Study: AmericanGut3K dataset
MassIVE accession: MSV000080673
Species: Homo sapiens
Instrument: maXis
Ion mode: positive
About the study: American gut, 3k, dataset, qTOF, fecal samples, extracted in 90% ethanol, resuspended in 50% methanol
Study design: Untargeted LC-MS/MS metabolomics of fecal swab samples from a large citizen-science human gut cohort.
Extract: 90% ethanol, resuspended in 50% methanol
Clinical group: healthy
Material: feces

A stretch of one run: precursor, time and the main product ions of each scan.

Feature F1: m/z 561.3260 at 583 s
282.278|15,310.314|30,351.224|5,515.312|5
516.334|5,558.893|5,559.381|55,559.518|17
559.704|5,561.324|100

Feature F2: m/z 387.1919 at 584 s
95.015|31,141.013|22,169.075|26,261.261|18
341.132|18,341.191|29,342.193|17,383.825|21
385.249|100,385.350|35

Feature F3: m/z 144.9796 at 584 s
81.069|5,121.966|100,121.998|3,123.969|9
131.962|11,144.980|26

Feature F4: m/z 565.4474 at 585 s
281.293|11,282.279|78,283.282|12,299.313|12
300.308|15,310.312|25,326.268|10,563.329|20
563.377|29,565.442|100

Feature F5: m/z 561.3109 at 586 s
282.276|18,299.313|5,310.308|20,327.341|5
473.271|5,515.320|14,516.318|4,558.436|6
559.380|100,559.520|31

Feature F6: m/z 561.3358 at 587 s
124.085|7,161.106|8,226.117|7,282.278|31
306.276|6,310.306|13,515.318|15,515.359|11
559.378|100,559.511|20

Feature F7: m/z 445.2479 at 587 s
117.051|20,117.097|21,145.052|15,177.112|19
187.112|15,225.043|19,265.212|15,399.237|65
443.220|35,443.326|100

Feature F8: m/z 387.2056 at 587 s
80.946|8,128.102|11,149.098|11,223.073|11
296.334|8,341.190|14,343.192|10,358.397|16
371.224|12,385.260|100

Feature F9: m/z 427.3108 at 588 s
90.976|15,165.089|5,194.959|8,199.093|6
336.319|9,342.172|12,366.281|6,397.309|7
424.483|6,427.306|100

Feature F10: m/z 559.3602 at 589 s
80.952|40,87.046|100,121.101|40,203.124|49
229.209|40,458.279|69,507.865|47,515.322|61
556.366|40,557.407|48

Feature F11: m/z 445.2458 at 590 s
101.096|5,154.063|5,184.073|7,259.021|5
273.085|7,279.120|5,399.230|9,443.196|4
443.335|35,445.244|100

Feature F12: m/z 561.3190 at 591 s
124.087|8,158.967|6,177.123|6,226.952|7
282.280|18,310.311|12,515.326|6,559.381|87
559.518|23,561.326|100

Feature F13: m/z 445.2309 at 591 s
107.966|28,299.150|22,302.092|24,386.986|34
399.236|43,400.261|21,419.697|18,443.217|28
443.284|51,443.338|100

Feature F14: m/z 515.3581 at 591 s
81.070|6,98.982|9,256.256|7,279.079|6
303.107|6,398.980|8,435.324|6,469.312|7
513.366|8,515.352|100

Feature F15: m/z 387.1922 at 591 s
107.045|24,339.360|18,341.198|100,385.205|24
385.254|82

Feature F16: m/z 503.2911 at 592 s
165.117|71,176.035|89,271.159|100,287.813|74
336.014|91,457.278|71,458.286|97,487.285|86
500.407|71,501.346|71

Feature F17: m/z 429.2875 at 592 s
97.100|8,107.049|7,165.081|6,190.067|6
283.074|6,305.155|5,415.266|5,427.255|12
427.302|100,429.291|46

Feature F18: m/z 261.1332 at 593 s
91.979|12,133.063|5,146.964|8,259.278|5
261.130|100

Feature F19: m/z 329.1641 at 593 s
90.977|22,161.016|11,165.162|5,263.115|5
283.147|17,286.315|5,290.845|6,327.125|5
327.210|14,329.161|100

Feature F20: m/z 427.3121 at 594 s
90.978|100,177.098|38,191.147|28,200.200|26
206.132|36,288.198|27,425.102|26,425.283|33
425.384|32,425.459|27

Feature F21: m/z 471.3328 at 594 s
178.115|6,257.783|6,303.135|4,423.330|4
425.284|7,468.282|5,469.329|16,469.480|4
469.535|5,471.334|100

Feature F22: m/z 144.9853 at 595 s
121.936|2,121.965|100,122.013|2,131.960|18
144.983|27

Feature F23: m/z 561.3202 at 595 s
264.271|7,282.278|24,309.322|6,310.305|12
457.280|7,515.323|16,546.543|6,559.380|85
559.520|29,561.326|100

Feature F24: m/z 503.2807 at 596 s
121.065|3,165.925|3,419.110|3,419.420|3
443.308|5,457.280|10,458.287|3,500.342|3
501.347|10,503.281|100

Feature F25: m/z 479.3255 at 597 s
82.942|7,87.045|10,98.983|50,107.076|7
128.053|8,218.930|10,226.224|13,311.137|20
477.293|11,479.320|100

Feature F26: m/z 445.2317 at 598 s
165.090|11,264.268|12,329.283|12,353.228|18
399.236|45,400.244|12,443.203|9,443.246|11
443.292|30,443.330|100

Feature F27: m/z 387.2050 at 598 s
82.946|12,216.924|11,223.060|9,225.113|9
283.156|9,306.101|12,335.981|13,341.197|26
384.655|14,385.258|100

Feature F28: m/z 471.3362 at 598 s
86.101|7,132.977|7,148.115|5,349.838|5
406.114|5,429.293|5,444.401|5,458.004|7
468.980|5,471.330|100

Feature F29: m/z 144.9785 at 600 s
121.966|100,122.967|2,131.960|13

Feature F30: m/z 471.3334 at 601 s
191.018|2,207.103|2,425.287|2,441.257|3
452.874|4,468.360|5,468.420|4,468.536|5
469.532|3,471.330|100

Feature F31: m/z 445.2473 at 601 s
107.970|6,113.096|3,181.089|4,205.106|5
213.113|5,399.236|12,400.248|5,443.287|6
443.338|25,445.242|100

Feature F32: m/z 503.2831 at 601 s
150.039|4,165.905|5,251.140|4,399.230|4
457.270|12,458.281|5,496.831|3,501.329|11
501.388|7,503.282|100

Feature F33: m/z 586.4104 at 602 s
117.090|100,226.955|79,281.299|96,387.388|64
534.457|70,582.861|87,583.447|85,583.677|74
583.896|87,584.564|96

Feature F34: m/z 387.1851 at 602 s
97.099|21,175.134|22,283.145|29,293.196|18
295.289|22,385.258|100

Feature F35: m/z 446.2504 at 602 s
108.087|28,193.158|41,261.129|31,279.129|39
281.160|28,399.241|100,443.332|84,443.424|32
444.276|50,444.334|73

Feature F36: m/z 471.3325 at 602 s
251.045|4,345.113|8,410.948|6,425.282|5
435.215|5,445.006|5,468.529|9,469.377|7
469.550|5,471.329|100

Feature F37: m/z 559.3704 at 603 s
87.042|100,124.090|58,144.115|47,151.148|35
181.128|41,199.920|41,239.155|45,322.228|41
515.314|85,557.531|38

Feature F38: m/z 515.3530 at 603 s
84.044|14,265.286|5,396.144|5,412.278|5
434.011|5,462.067|6,512.518|5,513.187|5
513.361|9,515.355|100

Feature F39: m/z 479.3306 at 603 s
87.045|22,98.985|100,99.988|30,310.090|21
333.164|20,420.241|21,436.362|17,449.191|37
477.224|17,477.285|18

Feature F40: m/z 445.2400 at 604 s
89.059|7,140.040|6,283.149|5,341.194|5
358.274|5,399.236|10,400.237|7,443.304|14
443.336|43,445.242|100

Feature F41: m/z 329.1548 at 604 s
184.792|5,202.086|5,236.203|5,259.109|7
283.162|8,304.834|11,310.302|8,327.254|5
329.157|100

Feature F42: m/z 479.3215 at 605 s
98.985|46,116.994|16,124.941|8,227.235|8
267.171|10,311.137|9,391.398|7,476.525|9
477.294|8,479.323|100

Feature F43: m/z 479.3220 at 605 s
98.985|25,116.995|9,169.210|11,221.011|7
267.173|8,278.806|10,299.198|8,311.130|6
312.143|6,479.324|100

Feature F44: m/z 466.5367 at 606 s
89.058|5,142.937|3,163.001|4,177.164|4
246.046|5,266.824|3,287.206|4,421.222|5
434.947|4,466.537|100

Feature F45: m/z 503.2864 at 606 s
128.074|3,137.127|4,337.108|3,400.242|4
443.342|5,457.285|13,458.298|4,500.329|4
501.357|6,503.283|100

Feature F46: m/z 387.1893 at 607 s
123.115|13,147.114|16,234.131|19,313.163|13
341.188|18,364.812|12,379.949|19,385.220|13
385.264|100,385.337|16

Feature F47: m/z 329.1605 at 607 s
111.083|8,139.038|6,233.112|7,240.265|6
240.871|6,286.314|7,327.154|7,327.215|6
327.358|7,329.161|100

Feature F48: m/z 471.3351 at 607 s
89.056|9,119.946|5,161.982|7,171.136|4
273.248|5,468.341|4,468.442|6,468.551|13
469.311|5,471.329|100

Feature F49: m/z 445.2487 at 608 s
183.064|5,226.124|8,311.187|6,342.205|5
352.672|6,368.374|5,400.223|7,443.303|26
443.335|21,445.244|100

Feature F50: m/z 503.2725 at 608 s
87.046|36,128.063|35,149.027|35,169.081|47
217.125|36,221.150|44,457.282|100,485.353|65
501.300|63,501.384|78

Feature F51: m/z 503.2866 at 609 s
87.040|4,268.116|3,399.244|3,400.114|3
457.276|11,500.366|6,500.915|3,501.331|5
501.383|4,503.281|100

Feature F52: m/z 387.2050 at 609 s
117.090|7,158.971|5,207.109|6,221.134|6
248.999|7,312.670|6,339.335|7,342.220|7
385.257|41,387.200|100

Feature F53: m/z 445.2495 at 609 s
107.966|20,190.901|21,299.153|20,365.181|21
391.103|29,399.234|41,443.202|46,443.294|100
443.335|92,443.394|20

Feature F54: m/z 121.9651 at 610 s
82.064|7,121.965|100

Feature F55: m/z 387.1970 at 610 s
203.044|4,226.039|6,226.996|5,341.187|6
342.784|4,361.214|4,385.184|7,385.260|23
385.292|12,387.199|100

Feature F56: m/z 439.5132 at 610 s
98.984|100,121.070|22,135.119|26,227.109|24
227.201|28,314.341|24,319.175|24,396.410|25
437.202|62,439.508|60

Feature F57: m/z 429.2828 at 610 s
90.977|12,119.081|7,133.089|7,136.102|6
174.056|6,193.088|5,381.954|6,415.219|7
427.303|100,429.281|57

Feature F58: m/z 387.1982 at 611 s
143.959|4,189.109|5,225.104|5,283.161|6
326.794|4,341.194|13,342.195|7,385.254|35
385.295|8,387.199|100

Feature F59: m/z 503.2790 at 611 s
169.057|5,337.184|5,371.164|6,456.269|5
457.275|7,459.003|5,500.808|6,501.328|11
501.381|12,503.284|100

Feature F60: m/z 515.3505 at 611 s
84.042|4,135.115|4,184.103|4,245.103|4
266.163|4,435.360|3,446.280|4,513.364|4
513.514|8,515.354|100

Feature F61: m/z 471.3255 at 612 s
135.118|6,175.144|5,237.043|6,269.145|6
464.901|5,468.546|11,469.212|5,469.323|8
469.538|7,471.331|100

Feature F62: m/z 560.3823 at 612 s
103.077|27,126.067|33,168.079|30,181.123|28
206.141|32,515.313|81,516.322|29,517.331|29
557.370|39,560.382|100

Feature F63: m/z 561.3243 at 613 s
124.088|12,356.157|5,399.220|5,469.315|8
515.324|13,558.467|5,559.241|5,559.383|79
559.520|18,561.323|100

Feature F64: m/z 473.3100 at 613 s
95.086|6,98.983|19,109.108|3,165.093|5
249.224|3,251.055|3,387.238|3,467.686|3
471.202|3,471.329|100

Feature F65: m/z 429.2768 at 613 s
165.092|4,175.078|5,189.168|5,293.368|5
388.243|7,415.214|5,427.304|100,429.282|38

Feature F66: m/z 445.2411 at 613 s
90.977|3,229.096|4,257.230|6,299.147|3
388.211|3,399.241|8,400.215|3,443.296|13
443.337|13,445.241|100

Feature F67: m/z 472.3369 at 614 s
98.977|13,251.160|12,337.129|9,380.326|11
426.999|12,472.333|100

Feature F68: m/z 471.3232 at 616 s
160.084|53,177.124|62,240.976|51,311.082|57
313.281|77,468.433|64,468.537|96,468.570|85
469.316|64,469.384|100

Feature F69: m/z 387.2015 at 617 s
162.998|5,249.031|5,273.261|5,305.974|5
341.207|6,369.389|4,385.148|4,385.262|21
385.345|4,387.199|100

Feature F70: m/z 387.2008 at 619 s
168.078|4,200.763|6,222.980|4,341.191|11
342.199|4,383.825|3,385.203|6,385.257|26
385.381|4,387.201|100

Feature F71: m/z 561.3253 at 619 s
108.088|6,130.099|9,310.311|8,457.283|8
515.331|11,558.558|9,559.315|6,559.381|89
559.516|33,561.324|100

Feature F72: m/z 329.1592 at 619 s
80.948|7,163.004|10,187.021|8,210.981|7
263.891|8,265.883|12,267.015|9,271.201|8
327.216|18,329.157|100

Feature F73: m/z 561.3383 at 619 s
110.072|5,140.044|7,282.284|6,318.815|5
472.098|5,476.288|6,515.318|14,516.325|8
559.378|100,559.526|28

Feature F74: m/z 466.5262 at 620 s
89.062|100,115.962|51,154.089|81,270.322|44
314.026|42,347.220|74,355.195|42,375.286|51
407.241|44

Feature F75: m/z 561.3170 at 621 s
122.001|7,124.083|7,206.997|5,309.325|7
515.328|15,516.322|12,518.977|6,559.377|84
559.524|25,561.323|100

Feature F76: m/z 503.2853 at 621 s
99.119|8,157.099|7,189.085|6,427.043|7
445.245|9,457.276|16,458.286|8,501.342|11
501.384|8,503.279|100

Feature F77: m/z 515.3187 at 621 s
133.085|100,301.276|31,345.263|39,377.271|31
428.267|39,431.351|67,455.310|35,469.318|31
513.427|41,513.505|80

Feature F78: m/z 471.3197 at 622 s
112.037|58,304.985|45,311.290|49,329.142|53
397.272|49,400.065|53,431.018|82,453.417|45
468.417|47,469.310|100

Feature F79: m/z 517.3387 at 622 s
84.045|4,182.873|5,210.123|7,219.058|5
455.443|4,469.307|9,475.307|6,479.327|5
515.354|100,517.340|32

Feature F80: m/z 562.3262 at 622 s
281.298|9,299.310|9,457.284|9,515.320|10
559.382|100,559.518|18,560.310|12,560.387|36
560.528|12,562.329|20

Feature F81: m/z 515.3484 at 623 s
98.985|5,227.200|4,325.241|3,329.002|3
359.198|3,384.737|5,469.313|5,512.388|5
513.383|4,515.355|100

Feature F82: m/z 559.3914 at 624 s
87.043|31,215.138|25,282.284|26,389.080|28
457.287|27,513.379|27,515.317|100,556.356|53
557.347|61,557.405|55

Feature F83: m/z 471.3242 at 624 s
109.099|4,248.801|4,273.247|5,353.818|5
379.308|4,400.921|4,423.963|5,452.375|6
468.527|6,471.330|100

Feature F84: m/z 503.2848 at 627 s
145.101|4,171.055|4,335.221|4,400.237|4
457.292|6,480.854|4,484.945|4,501.340|10
501.376|7,503.284|100

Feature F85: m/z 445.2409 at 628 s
109.108|7,133.089|4,353.233|4,399.231|6
400.233|4,443.161|4,443.298|20,443.338|29
443.436|4,445.240|100

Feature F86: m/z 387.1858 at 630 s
118.084|30,159.078|15,162.996|19,300.192|23
326.161|27,341.191|91,342.201|17,343.212|30
385.252|100,385.293|30

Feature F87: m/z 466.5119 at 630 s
115.965|89,147.113|61,182.158|95,198.983|82
199.171|61,233.176|58,239.148|100,257.187|63
347.183|58,461.172|55
